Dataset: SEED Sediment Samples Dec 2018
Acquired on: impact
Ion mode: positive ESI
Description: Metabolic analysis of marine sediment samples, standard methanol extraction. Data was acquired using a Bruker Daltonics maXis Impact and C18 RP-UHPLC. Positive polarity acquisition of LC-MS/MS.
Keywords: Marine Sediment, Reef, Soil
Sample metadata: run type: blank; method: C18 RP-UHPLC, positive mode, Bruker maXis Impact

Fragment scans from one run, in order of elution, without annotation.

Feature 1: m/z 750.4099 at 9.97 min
190.8992:31, 284.8147:34,
709.3799:1000, 710.3869:393,
711.3785:597, 712.3823:198,
713.3916:34

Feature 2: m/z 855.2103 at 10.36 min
190.8992:58, 223.0620:120,
224.0608:58, 266.9969:55,
267.9998:38, 281.0516:64,
282.0461:43, 285.0060:34,
299.0646:129, 341.0212:80,
342.0155:54, 342.7739:48,
355.0697:221, 356.0698:146,
357.0655:175, 358.0655:34,
359.0316:78, 360.0370:55,
371.1016:84, 372.1001:90,
373.0980:84, 429.0994:54,
430.0827:53, 431.0848:43,
445.1162:53, 446.1215:40,
447.1156:35, 855.2052:1000

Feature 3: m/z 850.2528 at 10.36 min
73.0465:64, 137.0568:53,
149.0443:79, 190.8984:73,
207.0266:63, 223.0629:175,
225.0425:71, 266.9993:65,
281.0501:205, 282.0539:105,
284.8126:82, 285.0088:132,
297.0820:93, 299.0620:198,
300.0637:258, 341.0178:203,
355.0677:1000, 356.0696:389,
357.0635:144, 359.0286:200,
360.0237:71, 371.0995:310,
372.1017:113, 373.0981:64,
429.0863:316, 430.0880:81,
432.0897:55, 445.1202:98

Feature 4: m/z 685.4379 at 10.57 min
90.9746:44, 173.0754:38,
342.7654:34, 685.4386:1000

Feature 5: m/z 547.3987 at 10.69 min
64.9780:45, 80.9466:59,
82.9420:55, 148.9810:47,
193.0108:350, 194.0153:49,
211.0247:60, 218.9176:40,
305.1043:36, 305.1369:1000,
306.1397:299, 323.1496:99,
545.3558:104, 545.3920:80

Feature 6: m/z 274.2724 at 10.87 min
80.9462:82, 86.0586:49,
88.0753:105, 106.0846:47,
133.9312:58, 135.9231:57,
148.0805:52, 233.1872:51,
254.2442:71, 256.2629:191,
257.2638:47, 274.2725:1000

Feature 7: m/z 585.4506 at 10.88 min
80.9474:43, 82.9444:23,
90.9759:22, 158.9678:15,
175.0721:13, 216.9217:29,
529.3900:53, 530.3942:23,
558.0125:23, 583.3353:15,
585.4486:1000

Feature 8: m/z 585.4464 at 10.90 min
80.9455:102, 90.9745:124,
123.0378:41, 158.9635:111,
184.8837:40, 190.8994:50,
216.9198:67, 217.1047:45,
299.1208:57, 529.3862:96,
558.0204:75, 583.2754:50,
585.4507:1000

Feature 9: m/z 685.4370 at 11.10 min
158.9596:5, 685.4363:1000

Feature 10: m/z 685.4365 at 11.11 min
685.4361:1000

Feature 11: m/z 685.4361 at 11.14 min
685.4360:1000

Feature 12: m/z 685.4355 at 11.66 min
107.9655:11, 158.9612:17,
216.9202:30, 217.1074:9,
218.9185:12, 226.9501:10,
683.5866:13, 685.4363:1000

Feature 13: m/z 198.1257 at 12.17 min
91.0529:1000, 92.0565:140,
107.0707:47, 156.1714:137,
157.1736:49

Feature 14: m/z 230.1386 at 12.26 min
82.0643:77, 83.0615:46,
107.0583:353, 108.0581:44,
124.0849:753, 125.0900:74,
148.0857:426, 149.0829:174,
172.0842:84, 189.1118:129,
230.1375:1000
